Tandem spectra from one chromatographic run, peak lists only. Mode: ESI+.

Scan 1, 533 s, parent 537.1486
m/z,Abundance (%)
183.9810,12
401.2740,10
413.2495,13
468.5057,10
469.3162,46
477.5448,8
501.4468,12
518.4221,68
519.4000,100
520.2750,7

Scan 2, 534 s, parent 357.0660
m/z,Abundance (%)
217.0854,7
266.9983,20
267.9988,20
268.9956,65
285.0087,18
286.0094,16
287.0060,56
301.1425,8
341.0358,4
357.0672,100

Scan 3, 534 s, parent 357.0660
m/z,Abundance (%)
267.0128,27
268.0312,31
268.9760,100
271.0806,14
273.2458,28
287.0305,26
301.1004,50
324.3063,10
339.2988,44
340.7434,16

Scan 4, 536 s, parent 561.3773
m/z,Abundance (%)
117.0283,1
144.9839,16
177.0326,100
251.0586,10
367.4159,2
385.3096,1
487.3860,4
493.3712,5
542.4501,2
543.4361,10

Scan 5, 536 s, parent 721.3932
m/z,Abundance (%)
569.3624,12
581.3192,28
585.3260,17
597.2280,18
619.3907,43
637.3672,16
653.2969,100
665.3320,27
702.7136,23
703.5225,76

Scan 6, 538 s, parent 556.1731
m/z,Abundance (%)
373.0827,12
457.4101,12
475.4368,19
489.4564,12
496.3921,13
507.3836,66
521.2062,34
537.4674,17
538.5132,45
539.5334,100

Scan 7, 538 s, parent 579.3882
m/z,Abundance (%)
369.1740,20
387.1517,10
425.2772,12
443.2749,12
455.2033,18
477.3760,8
493.2801,37
511.2565,100
560.4269,12
561.3887,97

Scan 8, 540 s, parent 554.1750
m/z,Abundance (%)
419.3635,11
469.4022,12
486.3571,35
487.3982,66
495.4031,52
499.3401,16
511.4793,11
519.2800,25
536.5773,51
537.4335,100

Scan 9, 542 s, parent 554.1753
m/z,Abundance (%)
418.3800,12
429.3242,12
430.2766,19
484.5666,12
485.4142,47
486.3728,100
498.3764,14
535.4915,20
536.4717,44
537.4271,12

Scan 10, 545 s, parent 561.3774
m/z,Abundance (%)
116.9787,2
144.9392,15
176.9901,100
251.0500,10
367.2686,3
487.4094,3
493.3195,5
505.3737,2
542.5077,2
543.4001,12

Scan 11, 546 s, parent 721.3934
m/z,Abundance (%)
569.3157,17
581.2697,28
585.3018,32
597.2256,13
619.3428,44
637.4053,19
653.3086,100
665.3978,23
702.6798,29
703.4814,69

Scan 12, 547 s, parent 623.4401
m/z,Abundance (%)
479.2890,5
497.4269,3
510.4419,2
547.4250,3
555.3494,4
565.3231,100
567.2103,2
579.5242,3
587.4047,3
605.3833,27

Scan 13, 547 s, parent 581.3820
m/z,Abundance (%)
289.1429,29
307.1530,50
355.1895,32
359.1848,38
373.2002,31
377.1949,100
389.1947,64
509.3252,29
513.3192,32
581.3781,81

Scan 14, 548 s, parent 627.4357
m/z,Abundance (%)
503.3433,4
559.4308,7
569.3674,100
571.2714,7
581.4251,3
591.3833,8
595.2162,4
608.7500,9
609.4623,83
610.4470,5

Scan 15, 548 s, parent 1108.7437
m/z,Abundance (%)
643.4440,34
661.4403,88
799.5115,15
943.7784,22
1039.6500,7
1040.6849,7
1064.7490,6
1072.7487,9
1076.8691,9
1090.8015,100

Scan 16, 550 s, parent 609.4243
m/z,Abundance (%)
353.2475,5
483.3392,3
541.3499,8
549.7679,4
551.3537,100
573.4648,5
577.2950,3
590.6129,11
591.4570,45
592.4528,3

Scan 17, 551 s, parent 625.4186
m/z,Abundance (%)
93.9459,41
135.1169,48
277.1397,58
279.1238,100
295.1919,91
413.1869,41
433.2236,48
499.1949,71
499.4226,41
569.2286,48

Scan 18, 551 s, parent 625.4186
m/z,Abundance (%)
499.2322,7
549.5057,6
557.4280,15
566.5212,9
567.4460,59
569.1987,19
581.4283,6
589.3611,13
607.4055,100
608.2576,6

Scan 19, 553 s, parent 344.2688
m/z,Abundance (%)
190.1271,3
246.2216,2
252.3142,2
270.2242,2
287.1610,2
288.0831,10
308.2006,3
325.2553,4
326.2426,100
327.2313,10

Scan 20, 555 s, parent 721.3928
m/z,Abundance (%)
581.2927,29
585.2885,33
597.3732,15
619.3576,42
637.3253,21
653.2914,100
663.5313,12
665.2847,24
702.5262,19
703.4759,80

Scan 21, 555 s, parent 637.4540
m/z,Abundance (%)
303.1354,4
425.3072,6
427.3333,4
493.3426,21
511.3432,3
561.3734,100
569.4037,7
579.3648,22
581.4251,3
619.4787,15

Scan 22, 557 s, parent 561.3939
m/z,Abundance (%)
176.9959,23
303.1145,21
369.1896,11
425.2648,33
427.1994,9
437.3220,14
491.3260,7
493.2740,100
543.4380,32
561.3898,13

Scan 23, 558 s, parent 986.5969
m/z,Abundance (%)
483.2877,31
918.5558,8
928.5806,19
933.7317,7
950.7380,12
951.7076,14
954.7381,9
967.8163,20
968.7365,100
969.7342,17

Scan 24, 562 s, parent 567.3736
m/z,Abundance (%)
135.1165,9
285.1476,14
291.1584,8
303.1587,6
341.2104,14
345.2049,6
357.2051,19
359.2208,14
375.2154,100
443.2783,11

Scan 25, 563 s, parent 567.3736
m/z,Abundance (%)
359.2621,9
375.2390,12
431.3226,20
443.3490,34
481.3567,6
497.4685,6
498.5748,15
499.3826,100
523.3885,15
549.4346,25

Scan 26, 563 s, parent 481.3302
m/z,Abundance (%)
273.1036,10
289.0984,7
345.1613,12
357.1513,21
397.2029,3
411.2531,7
413.2128,100
425.2457,5
462.4116,4
463.3294,29

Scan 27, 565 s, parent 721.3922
m/z,Abundance (%)
581.3310,26
585.2935,27
597.3054,17
619.3714,47
637.3784,14
652.5861,13
653.4091,100
665.3983,22
702.6895,33
703.5325,91

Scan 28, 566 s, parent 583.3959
m/z,Abundance (%)
379.2282,29
459.3848,13
481.3661,20
497.3533,15
514.4038,17
515.3420,75
527.4445,12
564.5730,23
565.4395,100
566.4847,15

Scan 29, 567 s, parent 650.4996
m/z,Abundance (%)
495.4489,8
514.4018,11
526.4284,11
564.4058,9
581.4614,8
582.4357,37
614.5417,13
631.6459,14
632.5342,100
633.4785,9

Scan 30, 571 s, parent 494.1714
m/z,Abundance (%)
149.1326,4
195.1376,13
240.2316,100
240.2683,15
258.2422,19
289.1445,4
426.2690,5
458.4029,4
466.3878,16
476.4088,4

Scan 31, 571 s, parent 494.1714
m/z,Abundance (%)
240.1810,42
426.2487,11
438.3565,10
448.3474,5
458.4095,10
459.3932,8
466.4091,19
475.4042,15
476.3890,100
477.2544,22

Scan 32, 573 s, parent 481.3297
m/z,Abundance (%)
273.1300,11
289.1481,10
345.2222,15
357.2366,15
407.3397,4
411.3290,5
413.2420,100
425.2784,4
462.5331,4
463.3836,32

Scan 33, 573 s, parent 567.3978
m/z,Abundance (%)
285.1482,13
291.1587,7
303.1592,7
341.2103,11
357.2050,21
359.2203,12
373.2003,7
374.2041,18
375.2148,100
443.2785,9

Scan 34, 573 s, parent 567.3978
m/z,Abundance (%)
359.2514,8
375.2605,11
430.3357,7
431.3128,18
443.3328,24
497.5623,12
498.5652,39
499.3885,100
548.3892,5
549.3910,21

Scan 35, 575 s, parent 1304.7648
m/z,Abundance (%)
780.5159,18
914.7069,6
927.5522,26
1045.6216,55
1074.5928,16
1172.7446,12
1173.6848,100
1272.7439,16
1286.0234,5
1286.9366,24

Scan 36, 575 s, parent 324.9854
m/z,Abundance (%)
151.1294,10
254.2752,13
267.1794,7
269.2180,18
283.1713,10
288.1797,10
296.1225,10
306.2253,31
307.2012,100
308.0703,9

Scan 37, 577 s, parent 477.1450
m/z,Abundance (%)
393.1687,14
409.2213,11
421.2690,14
431.4366,5
441.2910,14
442.3120,24
449.3362,4
458.3573,13
459.3448,100
460.2371,7

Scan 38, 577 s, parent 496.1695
m/z,Abundance (%)
410.3683,6
412.2578,8
428.3080,7
436.2421,5
440.1000,11
460.3172,9
461.4267,8
477.4240,10
478.3095,100
479.4474,30

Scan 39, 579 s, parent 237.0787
m/z,Abundance (%)
136.8784,19
159.0369,16
161.1810,8
177.1802,16
191.1991,13
192.9642,17
195.1531,27
201.2436,18
205.1656,13
219.1511,100

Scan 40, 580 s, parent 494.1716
m/z,Abundance (%)
240.2111,54
424.2350,12
426.2106,13
438.4232,25
458.6723,20
462.4363,15
464.7865,12
466.4498,15
476.2859,100
477.3161,68

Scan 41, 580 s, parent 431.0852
m/z,Abundance (%)
291.1046,2
307.0321,2
341.0043,17
341.9850,14
342.9824,100
359.0025,2
360.9302,9
375.1181,2
412.3744,2
413.2860,12

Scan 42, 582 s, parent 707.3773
m/z,Abundance (%)
567.4121,8
571.3038,7
583.3124,18
605.3681,44
619.3640,48
623.4121,8
639.3192,100
651.3650,27
688.5688,17
689.5115,56

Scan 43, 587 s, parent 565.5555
m/z,Abundance (%)
283.2816,15
289.1421,17
291.1581,29
307.1534,14
355.1904,19
357.2055,26
373.2002,100
423.2539,20
441.2630,39
497.3256,27

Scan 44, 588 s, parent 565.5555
m/z,Abundance (%)
282.2278,55
283.2525,100
284.2357,55
429.2343,14
441.2290,17
479.2927,9
481.3910,8
495.4173,7
497.3624,89
547.4286,26

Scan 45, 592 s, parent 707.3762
m/z,Abundance (%)
567.3904,9
571.3286,10
583.4050,16
605.3436,48
619.4009,38
639.3212,100
651.3735,29
671.5145,10
688.5938,33
689.5228,78

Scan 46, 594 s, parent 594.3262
m/z,Abundance (%)
215.9770,23
223.1678,17
361.3847,13
379.3494,10
526.3292,4
532.4333,4
550.4133,6
575.6870,15
576.4355,100
577.4256,5

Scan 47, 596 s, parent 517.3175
m/z,Abundance (%)
440.3422,7
447.1027,9
449.2654,20
458.3919,13
461.3118,13
471.2486,6
481.3797,15
489.4733,8
498.4510,22
499.3853,100

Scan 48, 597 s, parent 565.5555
m/z,Abundance (%)
282.2435,38
283.2688,69
284.2628,33
357.2064,9
373.2047,16
429.2452,18
441.2866,28
481.3576,7
497.2881,100
547.4276,27

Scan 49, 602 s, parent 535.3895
m/z,Abundance (%)
176.9734,62
177.9901,57
178.9796,29
399.2329,9
411.2339,11
467.3260,65
479.2458,13
499.4461,12
516.6697,19
517.4084,100

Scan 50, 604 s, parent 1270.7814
m/z,Abundance (%)
746.5944,8
893.5282,25
1040.0569,5
1040.7445,19
1045.6785,63
1139.0050,16
1139.6912,100
1234.8678,8
1238.8551,10
1252.8217,47

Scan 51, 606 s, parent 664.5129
m/z,Abundance (%)
533.4189,8
550.4764,19
551.4483,75
596.4323,25
608.4521,38
628.6501,11
636.5980,7
645.6439,18
646.5594,100
647.5646,17

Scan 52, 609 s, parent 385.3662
m/z,Abundance (%)
225.0536,8
243.0673,31
261.0918,18
315.2839,12
324.3028,37
329.2415,17
339.2404,12
353.2363,19
367.2655,100
368.2729,15

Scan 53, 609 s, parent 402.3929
m/z,Abundance (%)
276.1871,8
278.0973,9
333.2596,9
346.3903,16
347.1123,23
358.3031,7
374.3289,13
384.2800,100
385.2992,59
386.1972,9

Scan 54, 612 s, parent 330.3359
m/z,Abundance (%)
270.2006,3
274.2153,9
275.2109,2
286.3130,2
288.1596,2
294.3514,7
298.2343,12
302.2873,3
312.3016,100
313.2504,6

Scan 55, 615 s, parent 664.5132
m/z,Abundance (%)
245.1236,16
358.2134,11
533.4374,20
550.5413,33
551.4827,100
596.4166,14
608.4146,51
628.5506,9
646.5295,86
647.5167,14

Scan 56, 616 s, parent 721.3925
m/z,Abundance (%)
581.2366,24
597.3218,15
619.3320,94
637.3813,18
652.6428,15
653.3546,99
665.3634,26
685.5737,12
702.6467,39
703.5292,100

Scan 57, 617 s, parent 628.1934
m/z,Abundance (%)
223.0727,9
355.0650,7
371.0883,32
445.1006,15
572.4238,6
591.6284,6
592.5192,11
609.5059,40
610.5057,100
611.3687,10

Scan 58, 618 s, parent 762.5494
m/z,Abundance (%)
195.0475,14
281.0817,39
478.5047,8
482.4141,100
492.4330,9
526.4277,17
594.3830,11
605.5959,5
743.6111,7
744.5571,44

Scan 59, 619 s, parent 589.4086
m/z,Abundance (%)
145.0089,15
177.0073,100
251.0876,6
385.2231,3
395.3322,2
409.3455,5
515.3947,4
553.5239,2
570.4938,5
571.4850,16

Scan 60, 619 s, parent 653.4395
m/z,Abundance (%)
293.1146,35
483.3141,34
506.3141,31
529.3437,25
551.3469,100
565.3615,43
569.3067,21
585.3943,72
597.2634,26
635.5350,75

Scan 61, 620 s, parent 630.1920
m/z,Abundance (%)
223.0711,7
371.2028,7
373.0478,15
562.4727,7
586.6305,6
594.5381,9
595.2080,10
611.5517,32
612.5051,100
613.4163,11

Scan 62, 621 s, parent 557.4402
m/z,Abundance (%)
391.3721,5
409.3763,22
427.3250,5
465.4235,81
483.4181,46
501.3325,3
521.4753,3
538.6877,7
539.4789,100
540.4565,2

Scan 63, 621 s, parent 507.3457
m/z,Abundance (%)
249.1117,2
315.1145,11
369.2558,2
371.1679,18
383.1842,12
437.3934,3
439.2548,100
451.3503,3
471.3769,4
489.3718,32

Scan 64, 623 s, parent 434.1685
m/z,Abundance (%)
109.1009,2
163.0603,13
167.0695,2
237.0788,100
385.1170,2
399.3275,2
416.2621,2
416.3601,3
416.3889,3
417.3325,2

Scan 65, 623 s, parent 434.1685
m/z,Abundance (%)
237.0589,29
305.2225,2
385.1134,100
397.3584,1
398.4558,1
399.4391,1
406.4859,1
415.3988,10
417.2769,33

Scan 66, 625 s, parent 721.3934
m/z,Abundance (%)
581.2861,16
585.3330,9
597.3467,15
619.3804,92
635.4752,8
637.3709,11
653.3186,100
665.3375,22
702.6130,17
703.5421,59

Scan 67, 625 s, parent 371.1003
m/z,Abundance (%)
149.0447,6
247.0962,4
249.1122,4
266.9988,100
281.0512,11
285.0091,82
299.0628,5
315.1588,31
339.0390,4
355.0695,90

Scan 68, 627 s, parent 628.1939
m/z,Abundance (%)
206.9813,8
223.1203,22
241.0868,9
355.1241,14
371.0984,100
389.1316,9
445.1667,33
592.9728,47
609.5574,14
610.5843,74

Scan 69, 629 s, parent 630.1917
m/z,Abundance (%)
371.0710,15
372.0910,12
373.1005,23
447.1972,17
548.5528,12
594.5596,13
595.4653,24
611.8387,44
612.6260,100
613.4213,12

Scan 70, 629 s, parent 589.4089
m/z,Abundance (%)
144.9460,14
176.9754,100
250.9995,7
515.4137,3
531.4306,3
533.3698,2
553.5331,2
570.4376,4
571.4215,16
572.3966,2

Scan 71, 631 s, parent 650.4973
m/z,Abundance (%)
492.3948,10
525.4234,10
526.3791,25
548.4566,11
582.4521,29
594.3334,12
614.6331,10
631.7482,15
632.5665,100
633.5495,10

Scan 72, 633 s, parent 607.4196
m/z,Abundance (%)
385.3011,3
483.3601,3
539.3988,13
549.3600,7
551.3448,7
571.4998,8
575.5514,3
588.6555,13
589.4912,100
590.4340,8

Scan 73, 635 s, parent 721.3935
m/z,Abundance (%)
581.2470,17
597.2942,14
619.3867,66
635.5096,17
637.4064,11
653.3492,89
665.4648,22
685.5831,13
702.7766,37
703.5659,100

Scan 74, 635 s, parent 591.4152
m/z,Abundance (%)
145.0283,6
146.0316,3
177.0544,100
178.0577,52
179.0597,10
251.0914,1
252.0946,1
591.4146,40

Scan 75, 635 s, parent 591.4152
m/z,Abundance (%)
145.0672,14
146.0647,6
177.0955,100
178.0265,43
179.0074,5
251.1099,16
252.0758,10
516.4426,6
572.4752,5
573.4689,5

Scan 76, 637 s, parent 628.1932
m/z,Abundance (%)
371.0151,9
439.3594,5
554.4146,7
583.4858,5
592.5458,14
593.4296,6
596.4547,5
609.4963,33
610.4268,100
611.4857,6

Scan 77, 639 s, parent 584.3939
m/z,Abundance (%)
411.2464,16
433.3459,6
461.3605,5
479.3018,11
498.5056,12
499.3175,100
516.3135,15
565.5184,9
566.4937,35
567.3732,19

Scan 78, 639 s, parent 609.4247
m/z,Abundance (%)
541.4151,11
549.5776,3
551.5145,8
553.3853,6
563.3623,4
567.4948,4
573.4847,11
591.3772,100
592.3972,5
599.9764,3

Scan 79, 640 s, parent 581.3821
m/z,Abundance (%)
135.1166,26
289.1435,23
307.1536,23
343.1903,19
359.1846,23
361.1997,24
377.1951,39
513.3214,20
563.3685,19
581.3899,100

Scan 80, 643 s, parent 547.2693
m/z,Abundance (%)
411.3880,4
423.3895,9
478.4957,4
479.3770,40
491.3188,9
511.4253,6
519.3599,5
528.5197,45
529.4572,100
530.4154,10

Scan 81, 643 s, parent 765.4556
m/z,Abundance (%)
177.0277,100
311.0913,32
353.1123,14
571.5250,9
589.4937,94
641.4000,12
691.4645,9
729.6145,14
746.6813,24
747.6179,85

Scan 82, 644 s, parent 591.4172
m/z,Abundance (%)
145.0282,7
146.0316,3
177.0543,100
178.0576,56
179.0596,12
195.0651,2
196.0685,1
251.0915,1
591.4150,24

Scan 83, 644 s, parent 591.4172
m/z,Abundance (%)
144.9465,17
146.0437,7
176.9925,100
177.9724,48
178.9590,9
251.0092,15
252.0401,11
516.3901,5
572.4821,5
573.4203,10

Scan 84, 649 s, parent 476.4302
m/z,Abundance (%)
416.3849,4
420.2470,14
421.2536,10
440.3958,15
441.4062,9
448.3997,7
449.3105,5
457.4811,24
458.4381,100
459.3483,48

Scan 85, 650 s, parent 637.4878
m/z,Abundance (%)
213.0991,3
217.1026,9
330.1920,7
421.3420,7
520.4277,14
538.3926,100
569.4091,3
581.4332,2
609.4622,4
619.4231,15

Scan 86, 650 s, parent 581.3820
m/z,Abundance (%)
135.1166,44
289.1430,36
291.1578,33
359.1855,59
361.2005,30
377.1953,45
389.1956,38
457.2581,29
563.3710,29
581.3899,100

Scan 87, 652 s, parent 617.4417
m/z,Abundance (%)
144.9631,14
176.9806,100
251.0191,38
423.4119,11
481.3845,6
493.3131,6
531.3596,6
549.3797,25
581.4931,9
599.4144,88

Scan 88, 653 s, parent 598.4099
m/z,Abundance (%)
479.2834,9
513.3777,40
530.4207,15
542.2167,6
562.4996,11
563.5226,9
570.5073,7
579.6692,26
580.5223,100
581.4430,34

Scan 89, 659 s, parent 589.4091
m/z,Abundance (%)
144.9723,15
176.9793,100
251.0150,10
385.1210,3
515.3672,4
533.2615,5
545.4731,3
553.4774,3
570.4952,12
571.4406,29

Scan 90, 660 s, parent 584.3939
m/z,Abundance (%)
393.2048,29
411.2468,34
461.2853,42
479.3278,18
498.3830,16
499.2966,85
516.3728,22
565.4923,26
566.4818,62
567.3604,100

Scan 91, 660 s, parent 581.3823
m/z,Abundance (%)
275.1277,39
291.1585,100
305.1381,48
355.1906,45
359.1849,62
371.1847,49
373.2004,88
389.1949,99
513.3205,38
581.3901,72

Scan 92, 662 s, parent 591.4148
m/z,Abundance (%)
144.9470,3
176.9774,14
177.9890,6
381.2164,3
533.3339,100
535.2944,3
555.4639,3
572.5181,15
573.4548,30
574.4294,6

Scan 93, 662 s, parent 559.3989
m/z,Abundance (%)
119.0340,4
146.9915,100
221.0271,10
395.3633,7
491.3271,7
503.4126,4
523.4047,3
540.5285,8
541.4528,30
542.4008,2

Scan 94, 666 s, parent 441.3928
m/z,Abundance (%)
95.0850,18
97.1007,18
109.1008,15
111.1164,11
121.1009,11
135.1166,17
149.1321,13
349.3460,21
423.3865,14
441.3968,100

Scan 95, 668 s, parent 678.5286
m/z,Abundance (%)
245.1513,1
434.4044,1
546.3999,1
547.5287,1
564.5065,3
565.4610,10
659.6115,1
660.5705,7
661.4827,3
678.5275,100

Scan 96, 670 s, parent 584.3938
m/z,Abundance (%)
393.2849,10
411.2365,27
433.3536,6
435.2745,5
461.2832,10
479.3503,12
481.2657,4
499.2534,100
566.6667,15
567.3697,35

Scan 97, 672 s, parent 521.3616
m/z,Abundance (%)
329.1501,10
341.1603,3
383.2636,2
385.1943,15
397.2317,11
451.3537,3
453.2668,100
465.4033,3
502.6674,2
503.4041,16

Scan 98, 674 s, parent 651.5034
m/z,Abundance (%)
231.1213,16
344.2647,12
421.3739,12
520.4802,8
534.4666,13
538.4703,60
552.4432,100
583.4225,4
623.5109,6
633.5333,15

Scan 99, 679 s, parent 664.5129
m/z,Abundance (%)
409.3134,11
547.4847,11
551.4946,16
564.5131,15
565.4801,61
596.5083,9
608.4525,37
645.6827,22
646.5586,100
647.4382,12

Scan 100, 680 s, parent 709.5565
m/z,Abundance (%)
565.3831,10
589.4882,5
641.4082,12
651.5303,37
653.5294,7
664.6638,7
673.6605,15
690.7653,43
691.5756,100
692.5496,11

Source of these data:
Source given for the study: soil microbial community
Acquired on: LTQ Orbitrap Velos Pro
Study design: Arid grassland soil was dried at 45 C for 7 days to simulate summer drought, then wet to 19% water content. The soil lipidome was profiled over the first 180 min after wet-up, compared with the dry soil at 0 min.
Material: arid grassland soil
Time: 0 min after wet-up
Treatment: dry soil, no rewetting
Method: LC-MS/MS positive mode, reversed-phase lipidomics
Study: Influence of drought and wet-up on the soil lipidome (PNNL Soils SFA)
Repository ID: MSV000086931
